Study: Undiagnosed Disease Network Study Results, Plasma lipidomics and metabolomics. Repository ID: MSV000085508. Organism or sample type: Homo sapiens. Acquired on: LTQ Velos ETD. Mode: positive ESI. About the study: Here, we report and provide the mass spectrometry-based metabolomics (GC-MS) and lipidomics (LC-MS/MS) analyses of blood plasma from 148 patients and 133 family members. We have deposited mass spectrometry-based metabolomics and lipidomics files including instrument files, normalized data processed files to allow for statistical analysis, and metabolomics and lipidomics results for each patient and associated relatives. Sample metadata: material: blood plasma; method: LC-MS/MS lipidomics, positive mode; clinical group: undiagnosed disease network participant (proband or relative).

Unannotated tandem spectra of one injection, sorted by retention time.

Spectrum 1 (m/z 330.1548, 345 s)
- 97.0907 3
- 124.0462 3
- 145.0955 9
- 147.0407 3
- 165.0775 4
- 169.0846 3
- 182.0826 4
- 186.0567 32
- 187.0469 6
- 200.0859 4
- 207.1930 100
- 244.9277 4
- 246.1187 2
- 258.1927 7
- 268.3080 40
- 269.2797 17
- 270.1538 5
- 272.2233 10
- 281.2759 2
- 288.3508 3
- 289.0810 3
- 289.8603 4
- 295.1241 4
- 302.1506 4
- 311.2320 10
- 312.1351 15
- 313.1730 35
- 320.8994 4

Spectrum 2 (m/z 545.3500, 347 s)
- 186.1850 77
- 209.2014 28
- 224.1654 16
- 263.3000 10
- 267.1211 21
- 271.0835 14
- 280.3396 11
- 323.3809 22
- 331.2694 21
- 357.1599 10
- 357.8874 10
- 373.7821 12
- 399.2792 14
- 416.3264 10
- 427.9099 9
- 441.3446 14
- 443.2487 18
- 447.0204 16
- 451.3844 35
- 481.3432 19
- 485.2982 55
- 487.0923 40
- 505.4780 11
- 507.1288 12
- 526.5257 51
- 527.4083 100
- 528.4442 36
- 536.4640 25

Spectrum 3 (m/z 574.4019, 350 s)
- 252.2212 5
- 325.1843 7
- 376.3089 8
- 385.2205 7
- 419.4254 12
- 420.3725 9
- 431.1913 11
- 443.2763 5
- 448.3758 5
- 451.4053 21
- 452.3742 36
- 455.2032 21
- 457.2542 5
- 459.2835 7
- 467.3062 4
- 473.1257 5
- 476.0042 6
- 487.1534 21
- 488.8375 15
- 510.9232 17
- 516.2426 13
- 530.0452 7
- 537.9604 8
- 539.3652 7
- 547.2501 5
- 556.1794 100
- 557.2991 82
- 564.8257 8

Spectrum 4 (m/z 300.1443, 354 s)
- 105.9997 11
- 112.0893 4
- 125.0192 9
- 136.9905 20
- 142.0075 6
- 145.1341 3
- 146.1628 5
- 161.1187 5
- 165.0751 5
- 168.1085 7
- 169.1042 3
- 173.1237 7
- 179.1682 5
- 193.0177 3
- 216.0379 4
- 233.2476 6
- 235.1535 4
- 240.0530 16
- 241.0386 5
- 243.2066 7
- 247.1777 6
- 254.0474 14
- 256.2404 17
- 265.1704 4
- 268.2231 7
- 280.9545 15
- 282.1563 65
- 283.2162 100

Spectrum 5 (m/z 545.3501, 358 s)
- 167.9915 5
- 179.1956 4
- 181.1656 4
- 184.0903 20
- 185.1523 25
- 186.1087 37
- 186.9157 3
- 253.1932 8
- 267.1425 5
- 311.1805 4
- 328.3335 13
- 373.2266 6
- 385.2242 11
- 397.3325 7
- 415.3553 10
- 421.2402 18
- 431.3114 6
- 459.9539 13
- 469.4151 12
- 470.1771 15
- 484.7805 14
- 487.4621 12
- 498.3190 7
- 501.1484 16
- 524.2673 18
- 526.4788 76
- 527.3717 100
- 528.1120 8

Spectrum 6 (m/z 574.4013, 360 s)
- 148.0840 17
- 195.1677 8
- 230.0750 7
- 235.0523 10
- 263.2845 13
- 308.0052 7
- 311.2770 5
- 409.0852 25
- 411.3346 10
- 415.3479 13
- 426.3195 14
- 431.3621 35
- 452.3217 20
- 455.3127 24
- 459.3332 9
- 466.3662 6
- 482.0963 6
- 485.8593 6
- 487.1957 100
- 488.1133 6
- 513.4294 16
- 514.4760 25
- 523.7142 6
- 539.4587 12
- 548.2750 12
- 555.3133 9
- 556.3319 27
- 557.2026 18

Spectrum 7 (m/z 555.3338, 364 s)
- 239.1363 4
- 257.0463 3
- 265.1326 4
- 309.2431 4
- 313.2451 19
- 317.1343 4
- 369.3752 3
- 373.2729 5
- 423.2249 4
- 425.2527 6
- 426.2401 6
- 437.2839 5
- 441.0214 4
- 453.1617 6
- 465.1931 3
- 483.3081 5
- 493.0411 4
- 495.2253 10
- 496.5852 6
- 497.2181 9
- 510.5374 6
- 519.2514 6
- 520.1402 5
- 532.6613 5
- 537.2417 100
- 538.3315 32
- 541.1921 4
- 546.7606 10

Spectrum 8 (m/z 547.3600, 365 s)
- 184.0289 7
- 185.0722 5
- 211.0582 5
- 284.9752 8
- 305.0549 5
- 309.1276 6
- 357.2391 8
- 397.3581 8
- 399.3857 6
- 401.2974 5
- 403.1659 6
- 411.1568 10
- 448.8578 10
- 459.1736 8
- 461.4978 6
- 477.3265 5
- 483.8926 7
- 486.1019 13
- 487.1687 52
- 488.1836 17
- 489.1974 16
- 493.2890 5
- 503.1940 8
- 511.3759 17
- 518.3182 7
- 529.1969 92
- 530.2734 100
- 538.5697 19

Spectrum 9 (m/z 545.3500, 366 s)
- 188.9775 26
- 291.0988 41
- 296.1525 16
- 315.1913 19
- 328.8071 11
- 337.8533 54
- 355.1201 34
- 361.1290 14
- 383.3038 8
- 413.1779 10
- 427.1873 12
- 429.0244 46
- 432.4001 6
- 446.9579 28
- 483.1451 23
- 484.2588 100
- 485.1031 26
- 486.0843 40
- 487.3603 26
- 489.3024 13
- 498.1509 14
- 509.3877 58
- 513.2721 15
- 516.6750 20
- 526.4698 93
- 527.4643 77
- 528.3536 62

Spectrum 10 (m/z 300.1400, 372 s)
- 107.9378 2
- 109.1194 9
- 114.0362 3
- 121.0295 6
- 133.1285 5
- 137.0636 5
- 160.1207 3
- 168.1434 11
- 169.8777 3
- 180.1990 9
- 211.9257 10
- 215.2043 7
- 223.2188 8
- 225.2537 3
- 227.1378 4
- 232.0934 3
- 240.1200 16
- 254.3058 13
- 282.2353 55
- 283.2662 100

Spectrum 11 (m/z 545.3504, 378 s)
- 183.9595 59
- 185.0460 10
- 209.0192 3
- 313.2070 3
- 325.2163 4
- 351.3077 3
- 357.2000 3
- 388.3978 3
- 397.3714 3
- 409.2074 8
- 415.2556 7
- 429.2279 4
- 446.3066 5
- 459.3247 4
- 469.1675 7
- 484.2935 3
- 485.2541 12
- 486.2192 5
- 487.2199 11
- 500.5312 3
- 504.3281 3
- 507.1822 4
- 509.3264 9
- 515.0491 3
- 526.3619 6
- 527.3331 100
- 528.3268 16
- 536.9874 4

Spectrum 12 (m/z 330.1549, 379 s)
- 73.0953 2
- 139.1224 2
- 145.1353 3
- 177.1647 3
- 185.9125 28
- 187.1043 5
- 207.0096 100
- 213.1068 3
- 253.1042 4
- 254.0951 7
- 256.1406 5
- 258.1569 5
- 267.3166 6
- 268.2691 48
- 269.2148 22
- 270.1935 5
- 271.0311 3
- 272.0629 10
- 286.0273 2
- 288.3616 3
- 294.0768 3
- 295.1411 6
- 301.0895 4
- 302.8625 2
- 311.2246 4
- 312.1830 19
- 313.1622 39
- 330.1539 19

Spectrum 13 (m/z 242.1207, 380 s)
- 87.0444 4
- 97.0943 6
- 125.0178 7
- 128.0175 8
- 135.0932 9
- 136.0273 5
- 138.1059 13
- 140.1742 4
- 144.0721 12
- 150.0863 4
- 154.1841 8
- 156.9659 18
- 163.9431 5
- 168.1690 15
- 169.1037 5
- 171.0142 13
- 181.2123 13
- 182.1169 35
- 182.8323 17
- 186.1396 7
- 192.1022 15
- 196.2426 19
- 200.9974 7
- 207.1345 8
- 210.1534 22
- 223.2696 46
- 224.1692 100
- 225.1925 48

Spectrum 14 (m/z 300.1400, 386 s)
- 95.0943 35
- 106.1145 58
- 107.0977 21
- 114.9836 31
- 115.9611 100
- 127.1678 41
- 149.0974 32
- 162.1138 16
- 163.0790 17
- 167.0580 52
- 168.0169 57
- 169.0310 33
- 179.1296 25
- 182.8677 89
- 184.2047 19
- 185.0614 32
- 199.0831 53
- 199.9801 20
- 215.0882 50
- 226.0743 27
- 239.2818 59
- 247.2525 82
- 258.1735 61
- 268.2036 78
- 269.1235 85
- 273.2287 20

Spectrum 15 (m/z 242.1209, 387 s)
- 98.1260 7
- 110.1089 3
- 111.1491 8
- 113.1171 5
- 125.0715 4
- 128.0539 12
- 130.0378 4
- 140.0157 5
- 143.1203 3
- 147.8333 4
- 152.0365 5
- 159.9420 6
- 167.9892 14
- 169.9040 5
- 177.1626 4
- 181.9643 95
- 183.1645 17
- 184.2313 3
- 188.9658 11
- 198.1369 4
- 200.1885 24
- 201.0750 10
- 206.2295 13
- 207.1411 13
- 210.2347 11
- 212.2029 16
- 224.2447 100
- 225.1902 54

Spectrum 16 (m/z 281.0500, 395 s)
- 122.9937 3
- 128.0977 3
- 137.0582 3
- 141.1100 3
- 154.1652 2
- 161.1803 5
- 163.1911 2
- 167.1751 9
- 193.1180 5
- 205.1503 9
- 206.1165 13
- 207.1089 40
- 207.8847 3
- 221.9730 4
- 225.1541 3
- 227.2863 3
- 231.2540 2
- 235.1250 7
- 241.2159 2
- 245.2731 2
- 249.2118 7
- 253.2689 8
- 263.2721 100
- 264.3232 6
- 265.2744 6
- 267.2016 2
- 269.0370 4
- 272.8131 4

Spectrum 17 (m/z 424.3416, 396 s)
- 97.0966 13
- 109.0221 10
- 111.0743 10
- 143.9725 11
- 147.0956 14
- 149.0876 15
- 157.0102 18
- 161.0186 15
- 165.0339 28
- 167.0511 12
- 175.0959 27
- 179.0861 22
- 189.0367 35
- 193.1308 15
- 241.1819 13
- 245.1418 89
- 255.0662 25
- 263.1341 65
- 267.0602 16
- 269.0577 35
- 281.1649 21
- 283.1564 27
- 295.1515 22
- 309.2007 20
- 365.2105 50
- 406.2525 11
- 407.2552 18
- 424.3463 100

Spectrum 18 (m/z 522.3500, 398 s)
- 104.1069 4
- 124.9997 2
- 184.0735 100
- 185.0771 38
- 186.0779 27
- 458.4085 2
- 504.3363 3
- 522.3484 2

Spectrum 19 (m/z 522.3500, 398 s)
- 183.9879 90
- 184.9866 38
- 185.9839 27
- 485.3619 3
- 486.3829 2
- 502.2637 4
- 503.2605 16
- 504.2574 100

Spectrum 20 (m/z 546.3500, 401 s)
- 104.1069 38
- 105.1102 12
- 124.9998 3
- 167.9797 4
- 184.0734 100
- 185.0771 34
- 186.0779 25
- 485.2028 4
- 528.3359 9
- 546.3464 15

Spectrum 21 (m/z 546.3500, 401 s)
- 184.0656 36
- 185.0571 8
- 186.0511 4
- 485.2772 3
- 526.3484 4
- 527.3351 100
- 528.3200 81
- 529.3372 19

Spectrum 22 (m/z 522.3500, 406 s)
- 104.1069 43
- 105.1101 14
- 184.0734 100
- 185.0770 39
- 186.0778 26
- 504.3356 11
- 522.3459 27

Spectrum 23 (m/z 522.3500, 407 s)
- 183.9951 26
- 185.0043 11
- 185.9805 7
- 502.2824 5
- 503.2792 34
- 504.2564 100

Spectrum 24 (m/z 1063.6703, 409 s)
- 104.1069 66
- 124.9998 4
- 184.0734 100
- 258.1105 3
- 483.2484 10
- 484.2525 14
- 485.2547 7
- 502.3301 8
- 520.3405 40
- 526.3299 8
- 542.3249 2
- 543.3260 4
- 544.3401 42

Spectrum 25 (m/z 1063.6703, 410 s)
- 483.1563 4
- 484.1655 5
- 502.2473 15
- 520.2496 76
- 526.2282 14
- 534.3282 6
- 542.2581 14
- 543.2506 19
- 544.2424 100
- 558.2219 5
- 623.3211 18
- 647.2967 19

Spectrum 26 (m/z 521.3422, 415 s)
- 104.1069 43
- 105.1103 15
- 106.1109 2
- 184.0735 100
- 185.0770 37
- 186.0778 29
- 339.2807 2
- 504.3355 12

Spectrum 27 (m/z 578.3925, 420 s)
- 147.0627 10
- 165.0347 15
- 183.0919 4
- 193.0802 5
- 211.0393 5
- 265.2774 9
- 279.1751 12
- 280.1778 9
- 339.2841 4
- 349.3500 6
- 350.2731 5
- 355.1862 10
- 375.3134 4
- 491.2628 4
- 516.8007 9
- 518.2324 8
- 519.3987 7
- 520.3417 100
- 524.4789 7
- 535.4226 9
- 541.4395 13
- 542.4605 19
- 543.2969 6
- 546.2335 9
- 559.4119 66
- 560.3882 82
- 561.3781 23
- 569.3611 4

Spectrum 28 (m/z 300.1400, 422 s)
- 99.0944 17
- 114.1367 3
- 117.0837 5
- 124.1663 16
- 142.1692 7
- 160.1264 4
- 169.1534 8
- 175.8189 17
- 179.1032 8
- 186.1535 12
- 211.2575 9
- 224.0557 8
- 226.1139 12
- 237.9127 6
- 257.0749 5
- 258.1914 15
- 259.2619 7
- 269.7218 7
- 282.2021 100
- 283.1819 52
- 288.0796 8

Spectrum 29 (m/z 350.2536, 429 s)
- 115.0938 14
- 117.0731 3
- 133.1045 8
- 135.0838 4
- 143.0888 15
- 171.1201 100
- 218.1574 8
- 350.2546 9

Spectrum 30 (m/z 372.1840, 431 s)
- 129.1000 10
- 158.9891 8
- 175.0724 5
- 184.1235 6
- 186.0811 36
- 187.1223 10
- 249.2711 16
- 255.1591 13
- 259.0503 16
- 260.2544 12
- 269.3356 39
- 282.3070 13
- 283.3399 20
- 286.1704 7
- 287.2166 6
- 289.2942 6
- 295.1528 7
- 295.8567 8
- 312.3056 20
- 313.2480 16
- 314.2339 21
- 337.1771 32
- 342.3504 6
- 353.2927 29
- 354.2986 51
- 355.1805 100
- 356.1310 45
- 357.1571 6

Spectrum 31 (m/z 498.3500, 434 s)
- 104.1070 4
- 184.0735 100
- 185.0772 41
- 186.0779 33
- 480.3339 3
- 498.3442 6

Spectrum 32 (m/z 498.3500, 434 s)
- 124.9903 2
- 184.0125 86
- 184.9870 37
- 186.0020 24
- 478.2740 5
- 479.2898 32
- 480.2806 100

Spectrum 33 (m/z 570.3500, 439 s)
- 184.0269 18
- 371.1830 8
- 510.2255 8
- 511.2203 6
- 552.3174 100
- 553.4308 20

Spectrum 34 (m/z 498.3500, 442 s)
- 104.1069 10
- 105.1101 2
- 184.0734 100
- 185.0770 40
- 186.0779 31
- 480.3359 5
- 498.3464 16

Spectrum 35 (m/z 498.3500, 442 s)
- 184.0411 70
- 185.0318 29
- 186.0261 21
- 478.3202 6
- 479.3208 11
- 480.2980 100
- 481.2354 3

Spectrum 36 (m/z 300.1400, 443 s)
- 106.0587 10
- 126.8497 4
- 132.0239 6
- 137.8908 25
- 141.1552 5
- 144.8464 3
- 158.9142 5
- 165.1320 5
- 167.1110 5
- 171.9586 7
- 173.9249 3
- 194.1399 4
- 195.1987 4
- 212.1805 14
- 221.1314 11
- 225.1134 3
- 240.1449 29
- 268.2227 7
- 269.0936 10
- 272.2828 20
- 282.1494 91
- 283.2434 100
- 284.1712 5

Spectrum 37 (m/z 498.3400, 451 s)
- 104.1069 42
- 105.1103 13
- 184.0735 100
- 185.0771 40
- 186.0778 28
- 315.2807 2
- 480.3355 9
- 498.3461 18

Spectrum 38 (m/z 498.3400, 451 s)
- 104.0581 8
- 105.0571 3
- 184.0395 29
- 185.0207 11
- 186.0029 7
- 478.3686 6
- 479.3458 62
- 480.3229 100

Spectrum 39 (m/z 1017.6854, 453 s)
- 104.1069 16
- 125.0000 3
- 184.0734 100
- 478.3302 5
- 496.3405 27
- 522.3561 7

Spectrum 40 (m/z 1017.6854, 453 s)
- 478.2975 17
- 496.3141 100
- 504.3231 13
- 510.3168 8
- 521.4532 4
- 522.3157 94
- 536.3109 6
- 625.3762 29
- 679.3633 6

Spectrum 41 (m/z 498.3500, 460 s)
- 104.1069 49
- 105.1102 16
- 184.0735 100
- 185.0771 41
- 186.0779 32
- 315.2811 3
- 480.3356 13
- 498.3461 38

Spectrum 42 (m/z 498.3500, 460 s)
- 104.0589 7
- 105.1265 3
- 184.0784 20
- 185.0518 8
- 186.0539 6
- 478.3430 4
- 479.3495 20
- 480.3502 100

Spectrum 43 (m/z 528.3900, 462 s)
- 90.1100 5
- 90.9936 5
- 104.1069 55
- 125.9156 5
- 126.8317 5
- 184.0735 100
- 199.8037 5
- 255.0576 5
- 375.9017 5
- 389.7130 4
- 406.0867 5
- 410.8434 4
- 510.3856 9

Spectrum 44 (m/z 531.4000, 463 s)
- 104.1069 52
- 105.1102 15
- 184.0734 100
- 185.0771 39
- 186.0779 26
- 513.3956 17
- 531.4062 92

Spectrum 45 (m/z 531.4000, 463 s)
- 183.9693 25
- 184.9651 10
- 185.9836 5
- 511.3820 4
- 512.3071 35
- 513.3057 100

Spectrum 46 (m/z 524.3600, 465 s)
- 183.9774 24
- 184.9720 9
- 185.9742 7
- 504.2853 4
- 505.2876 29
- 506.2478 100

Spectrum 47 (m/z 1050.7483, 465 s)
- 104.1069 58
- 124.9999 3
- 184.0735 100
- 258.1104 3
- 504.3459 9
- 511.3892 10
- 522.3564 52
- 523.3586 2
- 529.3998 54

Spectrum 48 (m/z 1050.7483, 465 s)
- 504.2773 17
- 511.3372 17
- 522.2823 100
- 523.2370 3
- 528.4814 4
- 529.3276 100
- 536.2843 6
- 543.3383 6
- 625.3597 25
- 632.4323 22

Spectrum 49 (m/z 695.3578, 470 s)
- 184.0485 100
- 185.0959 9
- 235.2792 5
- 255.1920 3
- 295.1345 5
- 351.1778 3
- 447.4354 6
- 465.3382 4
- 493.2476 4
- 509.4122 6
- 521.4388 4
- 522.4525 4
- 545.4235 8
- 552.4185 8
- 565.3525 12
- 591.3518 6
- 605.4514 5
- 635.4055 3
- 637.5049 30
- 638.4785 5
- 654.2393 6
- 657.0989 15
- 659.3455 6
- 663.3229 5
- 676.5972 4
- 677.5422 25
- 678.6549 6
- 686.9075 4

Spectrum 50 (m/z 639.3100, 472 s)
- 337.0244 3
- 338.0279 3
- 393.0877 4
- 394.0905 8
- 395.0920 7
- 526.1844 13
- 527.1871 28
- 582.2466 22
- 583.2493 100
- 639.3124 18

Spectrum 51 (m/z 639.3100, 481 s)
- 337.0249 3
- 338.0271 2
- 393.0868 4
- 394.0902 8
- 395.0920 7
- 471.1237 3
- 526.1845 13
- 527.1868 28
- 582.2465 21
- 583.2493 100
- 639.3127 17
